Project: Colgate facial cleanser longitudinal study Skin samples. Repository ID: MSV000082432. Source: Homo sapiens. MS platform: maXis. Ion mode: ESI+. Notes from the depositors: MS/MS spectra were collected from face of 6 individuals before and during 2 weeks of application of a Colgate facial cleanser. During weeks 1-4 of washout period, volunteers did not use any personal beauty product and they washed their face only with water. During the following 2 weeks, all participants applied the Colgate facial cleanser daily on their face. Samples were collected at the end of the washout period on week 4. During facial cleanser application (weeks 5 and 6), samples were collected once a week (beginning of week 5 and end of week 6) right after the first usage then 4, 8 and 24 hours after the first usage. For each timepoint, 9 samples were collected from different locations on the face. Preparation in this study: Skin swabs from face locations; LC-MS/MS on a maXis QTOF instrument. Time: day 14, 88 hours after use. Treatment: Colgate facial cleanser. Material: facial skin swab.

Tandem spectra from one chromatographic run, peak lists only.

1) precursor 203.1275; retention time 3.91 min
Mass = 203.1313 125.0988 153.0978 192.0941 97.1014 115.1123 143.1093 186.1250 157.1184 117.0691
Relative intensity = 999 117 111 96 83 70 61 61 57 49

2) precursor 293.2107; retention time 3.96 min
Mass = 245.1665 216.1487 275.2007 249.0010 205.0964 276.2062 274.1920 239.1521 161.1372 277.1842 173.1380 151.1155 187.1112 277.2299
Relative intensity = 999 971 943 929 860 776 763 707 693 680 652 583 555 555

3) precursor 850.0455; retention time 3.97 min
Mass = 808.0004 850.0439 809.0151 675.9904 427.2684 635.9562 181.0544 319.9358 381.2418 236.9609 351.2146 175.9944 526.2289 207.0670
Relative intensity = 999 540 113 87 73 70 68 66 63 61 61 60 57 54

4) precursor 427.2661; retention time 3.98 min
Mass = 427.2663 425.2448 377.2445 405.0367 408.2073 101.0567 279.0041 165.0545 257.8189 385.1889 111.0817 204.1135 179.1098 247.1241
Relative intensity = 999 64 61 59 58 57 56 55 55 53 52 51 48 48

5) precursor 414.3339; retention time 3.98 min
Mass = 414.3391 412.2675 121.1042 160.0581 191.0728 338.2527 399.2577 187.1453 396.3297 247.1713 109.0685 184.1082 337.2418 363.2592
Relative intensity = 999 326 55 44 41 39 35 34 31 29 27 27 27 27

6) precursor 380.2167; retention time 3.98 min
Mass = 326.2304 362.2040 308.2263 380.2197 233.1939 155.1100 360.1792 363.2477 202.1296 264.1381 216.1825 327.1478 206.0896 363.2036
Relative intensity = 999 644 595 465 330 314 314 302 298 281 273 273 257 257

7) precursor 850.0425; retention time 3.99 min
Mass = 808.0170 809.0311 675.9624 358.2294 471.9614 137.0813 410.2727 274.1703 171.1209 638.7222 676.0117 807.8997 248.1272 208.0791
Relative intensity = 999 260 219 119 106 102 102 97 95 94 94 94 91 90

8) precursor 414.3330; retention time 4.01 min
Mass = 414.3358 412.2699 188.0750 302.1508 329.1985 370.1400 164.1100 238.1196 352.0556 409.1441 167.0702 203.1362 283.1223 352.2272
Relative intensity = 999 428 259 169 150 147 145 143 140 136 133 126 126 126

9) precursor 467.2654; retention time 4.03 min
Mass = 467.2685 465.2445 465.2748 228.1918 251.1325 337.1768 109.0654 308.1428 331.2010 412.2082 414.2314 293.1698 247.0711 450.2759
Relative intensity = 999 243 178 165 165 140 125 125 125 116 116 114 101 97

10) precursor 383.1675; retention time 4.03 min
Mass = 383.1638 381.2232 365.2505 125.0938 335.2196 199.1099 283.1605 368.1221 129.1028 178.0538 183.1019 263.2299 353.1831 314.1983
Relative intensity = 999 334 330 294 269 258 236 225 207 189 189 189 185 178

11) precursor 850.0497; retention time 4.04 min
Mass = 808.0038 850.0505 809.0289 543.9588 177.0811 471.9809 195.1046 808.9529 733.3802 227.9327 675.9263 675.9894 119.0476 213.1701
Relative intensity = 999 291 222 129 114 100 99 98 95 93 88 87 85 79

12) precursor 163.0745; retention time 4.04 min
Mass = 163.0728 105.0316 127.1127 129.8658
Relative intensity = 999 140 123 43

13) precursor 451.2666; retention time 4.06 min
Mass = 449.2628 335.1693 99.0475 393.2255 179.1060 238.0850 433.2545 195.1711 147.1138 251.1712 123.1154 258.1795 449.2289 123.0778
Relative intensity = 999 911 850 727 666 657 631 622 604 587 561 561 552 534

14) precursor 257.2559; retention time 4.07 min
Mass = 257.2548 212.2015 213.2084 196.1282 155.1516 105.0345 85.0306 240.1279 238.2201 164.1501 206.9998 163.0672 233.2087 121.0675
Relative intensity = 999 403 77 54 53 45 38 38 37 34 34 33 33 31

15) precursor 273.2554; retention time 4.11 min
Mass = 212.2030 213.2037 215.1332 198.1883 244.0181 151.0767 166.1278 143.1053 111.1140 167.0021 196.1141 234.2070 257.1861 257.1457
Relative intensity = 999 337 283 259 255 244 236 217 209 205 205 186 166 159

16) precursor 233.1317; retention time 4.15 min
Mass = 233.1296 188.8346 202.0857 216.0464
Relative intensity = 999 186 179 169

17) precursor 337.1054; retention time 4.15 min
Mass = 337.1009 335.2226 76.0379 150.1368 171.0934 123.0750 165.0878 279.1993 233.2958 317.2390 293.1280 304.1889 335.1778 313.2062
Relative intensity = 999 335 218 125 122 113 110 110 94 91 81 77 77 72

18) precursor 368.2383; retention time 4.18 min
Mass = 169.1295 353.1256 109.0935 163.1194 129.0520 164.0736 101.0693 247.1297 293.2165 248.0828 366.2301 147.0732 352.2487 233.0289
Relative intensity = 999 999 987 964 776 752 705 682 658 646 635 623 611 517

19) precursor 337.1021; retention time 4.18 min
Mass = 335.1950 335.2847 309.1645 201.1569 121.0652 200.1207 243.1914 241.1605 261.2184 242.1704 303.1703 219.0897 163.1435 225.1040
Relative intensity = 999 832 647 592 504 456 408 400 400 392 376 352 336 336

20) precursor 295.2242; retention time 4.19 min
Mass = 295.2207 277.2069 177.1221 96.0882 174.1353 171.0844 175.1126 133.1044 139.0992 256.2634 95.0715 211.0245 293.1810 223.1222
Relative intensity = 999 505 268 253 226 214 214 202 193 187 184 169 165 156

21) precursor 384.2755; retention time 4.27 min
Mass = 384.2744 382.1891 241.1699 123.1215 194.1082 338.2068 176.0986 308.2175 137.0952 152.1042 279.1742 240.0317 325.2162 193.1235
Relative intensity = 999 372 368 294 270 270 262 259 243 243 235 231 231 219

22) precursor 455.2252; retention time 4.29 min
Mass = 455.2311 239.1306 267.1285 245.1441 453.2376 211.0929 93.0717 171.0965 211.1117 212.0998 239.0963 301.0006 233.0661 435.2982
Relative intensity = 999 621 125 98 77 68 47 46 46 42 41 40 39 39

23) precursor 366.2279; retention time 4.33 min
Mass = 366.2278 324.9985 158.0991 364.2345 211.1387 304.2305 209.1209 348.2520 364.2040 310.2139 348.1924 259.1698 165.0606 165.1278
Relative intensity = 999 52 44 43 43 41 40 40 40 38 37 35 34 34

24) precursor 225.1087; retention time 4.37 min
Mass = 107.0917 161.0978 163.0738 184.0973 153.0183 97.9719 151.0201
Relative intensity = 999 975 797 761 607 547 452

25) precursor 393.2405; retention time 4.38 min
Mass = 393.2386 376.2500 391.2037 139.0504 237.1793 257.0777 195.1794 238.0780 391.2462 184.0420 225.1441 222.0570 373.2089 270.0335
Relative intensity = 999 270 245 208 186 186 183 183 177 174 168 164 158 155

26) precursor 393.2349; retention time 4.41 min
Mass = 393.2311 167.0375 178.0896 250.1427 376.2360 297.8884 154.9350 201.0530 391.2339 183.1357 319.2018 247.1853 261.1393 318.2137
Relative intensity = 999 290 220 220 206 197 191 165 162 159 156 151 145 142

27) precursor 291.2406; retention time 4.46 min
Mass = 291.2411 231.2099 107.0873 272.1727 149.1312 109.1025 104.0744 97.0951 93.0723 133.1005 95.0842 209.1611 223.2093 271.1689
Relative intensity = 999 469 405 249 205 169 166 161 147 147 142 130 125 125

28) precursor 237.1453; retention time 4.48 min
Mass = 237.1435 178.1199
Relative intensity = 999 176

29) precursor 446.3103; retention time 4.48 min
Mass = 156.0773 110.0678 295.2287 271.1300 404.1443 159.1245 104.0738 238.1471 393.2206 235.1711 254.1604 411.2822 180.0800 277.2104
Relative intensity = 999 99 75 74 73 68 66 59 56 54 50 50 44 42

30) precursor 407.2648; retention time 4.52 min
Mass = 407.2668 139.0534 161.0927 293.1818 312.1850 341.1838 157.0460 285.2212 391.2363 193.0696 201.1308 121.0325 93.0429 289.0913
Relative intensity = 999 235 75 73 69 69 64 62 62 61 60 56 52 52

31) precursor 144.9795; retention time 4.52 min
Mass = 121.9662 144.9829 121.9962 103.9555 105.0169 131.9542 131.9854
Relative intensity = 999 578 300 232 154 110 96

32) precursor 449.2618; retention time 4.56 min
Mass = 449.2646 139.0444 431.2519 175.1080 447.2117 139.1118 291.1658 362.2430 249.1342 263.1332 227.1213 433.2613 365.1905 277.1741
Relative intensity = 999 188 122 107 100 95 95 92 86 82 78 78 76 72

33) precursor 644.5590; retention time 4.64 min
Mass = 343.2939 240.2306 241.2348 344.2941 365.2729 302.2693 262.2086 264.2292 192.0921 174.0619 257.1738
Relative intensity = 999 985 206 151 90 33 29 26 25 24 21

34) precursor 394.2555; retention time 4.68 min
Mass = 394.2531 191.0305 311.1229 392.2351 283.1448 377.2674 195.1152 207.1344 335.2094 277.1727 263.0737 189.1236 379.2411 336.2527
Relative intensity = 999 219 216 213 210 210 203 200 190 164 158 155 139 132

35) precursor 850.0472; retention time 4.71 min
Mass = 808.0027 850.0467 808.9882 675.9816 431.9374 809.0284 319.9329 232.9242 299.9178 563.9603 583.9808 451.9408 637.9971 600.3004
Relative intensity = 999 334 156 122 119 109 86 81 80 78 73 62 60 53

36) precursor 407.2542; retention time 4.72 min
Mass = 407.2545 139.0488 126.0976 187.1119 173.0976 115.0392 269.1843 156.0700 367.2176 157.1544 405.2629 173.1273 219.0530 95.0831
Relative intensity = 999 264 41 40 39 37 37 33 33 32 32 31 31 30

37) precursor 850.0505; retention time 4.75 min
Mass = 808.0023 850.0574 809.0082 675.9963 523.9406 388.9944 563.9715 319.9278 543.9675 451.9617 561.2698 372.2241 575.1888 299.9290
Relative intensity = 999 402 222 114 92 92 84 73 71 68 66 62 61 60

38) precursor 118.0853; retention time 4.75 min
Mass = 118.0872 118.1231
Relative intensity = 999 114

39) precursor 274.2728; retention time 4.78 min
Mass = 123.1169 145.1046 121.0653 193.1934 256.2826 237.1862 255.0612 97.1058
Relative intensity = 999 759 697 573 449 441 387 372

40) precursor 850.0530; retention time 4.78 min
Mass = 808.0010 850.0465 809.0012 675.9808 339.9352 563.9589 332.2558 271.9299 304.9189 127.0750 655.9780 542.3290 161.0306 359.9377
Relative intensity = 999 183 163 162 76 62 50 49 48 47 44 43 42 41

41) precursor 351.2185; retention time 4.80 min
Mass = 349.1940 156.0766 333.2186 263.1368 95.0803 225.0491 101.0552 183.0930 332.2224 107.0480 159.0854 290.2179 331.2632 334.1427
Relative intensity = 999 526 521 408 360 354 344 338 338 328 328 322 306 269

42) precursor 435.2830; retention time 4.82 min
Mass = 435.2801 433.2557 189.1620 139.0546 159.1072 392.1739 98.1031 304.1667 240.9769 199.1550 105.0727 123.1138 356.2565 223.1212
Relative intensity = 999 431 204 151 140 134 126 126 116 114 103 101 101 99

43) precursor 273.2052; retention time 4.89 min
Mass = 117.0561 254.2485 273.2072 255.2451 166.1307 118.0574 255.1971 137.1299 205.0756 256.1608 149.1393 214.1597
Relative intensity = 999 817 793 364 308 294 294 289 266 257 215 173

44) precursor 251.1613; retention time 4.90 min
Mass = 251.1602 232.1587 249.2402 191.1159 207.1369 211.1040 177.0638 207.9858 209.1115 144.9948 136.1380 231.2807
Relative intensity = 999 146 135 128 126 110 92 91 89 66 32 32

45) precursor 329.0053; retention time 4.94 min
Mass = 98.9837 174.9951 252.9967 130.0485 251.0008 176.9927 129.0627 151.1134 327.0062 327.2526 147.0829 167.1058 253.9915 123.1164
Relative intensity = 999 361 271 232 177 144 124 72 70 64 57 57 52 51

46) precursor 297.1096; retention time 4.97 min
Mass = 257.2512 279.2267 161.1311 277.2141 295.1880 279.1955 220.1472 272.9995 115.0807 142.9393 195.0987 251.1918 94.0615 251.2141
Relative intensity = 999 875 485 470 455 430 386 351 317 307 307 297 277 272

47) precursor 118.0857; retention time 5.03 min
Mass = 118.0859 118.2069
Relative intensity = 999 144

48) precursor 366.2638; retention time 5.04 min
Mass = 366.2671 348.2581 349.2578 321.2085 238.1860 121.1043 131.0865 306.2355 340.2301 210.2028 281.1951 121.0676 261.2095 307.1640
Relative intensity = 999 383 108 49 42 38 36 36 35 33 32 32 32 32

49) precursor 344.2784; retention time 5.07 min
Mass = 344.2747 240.2302 285.2001 183.1694 85.0253 163.0732 241.2293 327.1965 319.1777 103.0773 155.1008 227.1693 102.0741 115.0890
Relative intensity = 999 182 88 60 56 51 44 40 37 35 35 33 32 32

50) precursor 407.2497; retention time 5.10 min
Mass = 407.2522 389.2430 121.0375 160.1276 166.0609 89.0566 370.1705 115.0373 323.1397 405.2634 109.1033 287.0601 372.2432 310.2347
Relative intensity = 999 295 130 78 69 61 59 55 50 50 48 48 48 46

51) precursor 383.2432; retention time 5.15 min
Mass = 383.2393 381.2625 381.2203 214.1357 93.0726 224.1721 351.2061 338.2478 343.1509 275.2009 207.1048 336.1410 145.1046 201.1338
Relative intensity = 999 450 165 87 59 58 57 56 55 54 52 52 51 49

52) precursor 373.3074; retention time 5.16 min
Mass = 254.2431 255.2506 355.2521 313.2147 356.2521 159.0744
Relative intensity = 999 96 48 35 23 21

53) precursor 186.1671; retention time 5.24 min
Mass = 186.1692 128.1073 170.1540 142.1198 182.1481 129.1129 167.1037 168.1300 140.1094 184.1699 125.0965 156.1350 130.0076
Relative intensity = 999 750 750 585 413 337 260 230 227 176 146 91 70

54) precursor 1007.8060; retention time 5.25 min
Mass = 268.2633 741.6402 371.3239 742.6486 269.2660 372.3323 393.3153 743.6498 270.2628 487.3325 394.3087
Relative intensity = 999 458 446 220 142 90 33 29 26 23 21

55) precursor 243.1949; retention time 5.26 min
Mass = 243.1975 207.1754 225.1497 179.1839 99.0742 162.1419 119.0853 109.1012
Relative intensity = 999 211 142 133 112 89 76 65

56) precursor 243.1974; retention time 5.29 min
Mass = 243.1963 179.1769 214.9579 208.1371 178.1649 184.1001 225.1822 201.1801 96.0882 158.9090
Relative intensity = 999 214 165 144 139 135 135 116 67 42

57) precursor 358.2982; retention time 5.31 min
Mass = 358.2958 239.1962 341.2332 85.0266 83.0210 172.1481 281.2080 351.1475 299.2205 340.2365 123.1146 116.0698 239.1158 205.1981
Relative intensity = 999 115 90 81 77 73 73 67 66 62 57 55 53 48

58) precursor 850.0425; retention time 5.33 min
Mass = 808.0015 850.0546 808.9987 675.9926 299.1616 655.9877 563.9711 523.9565 676.9792 299.9322 370.9813 245.9366 543.9669 452.9506
Relative intensity = 999 473 189 157 120 103 81 50 47 41 39 37 35 34

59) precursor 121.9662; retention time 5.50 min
Mass = 121.9688 122.0955
Relative intensity = 999 94

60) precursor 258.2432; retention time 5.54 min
Mass = 240.2451 241.2322 240.2125 165.0923 76.0773 200.1593 83.0872 150.1433 241.1470
Relative intensity = 999 878 773 524 451 435 387 322 322
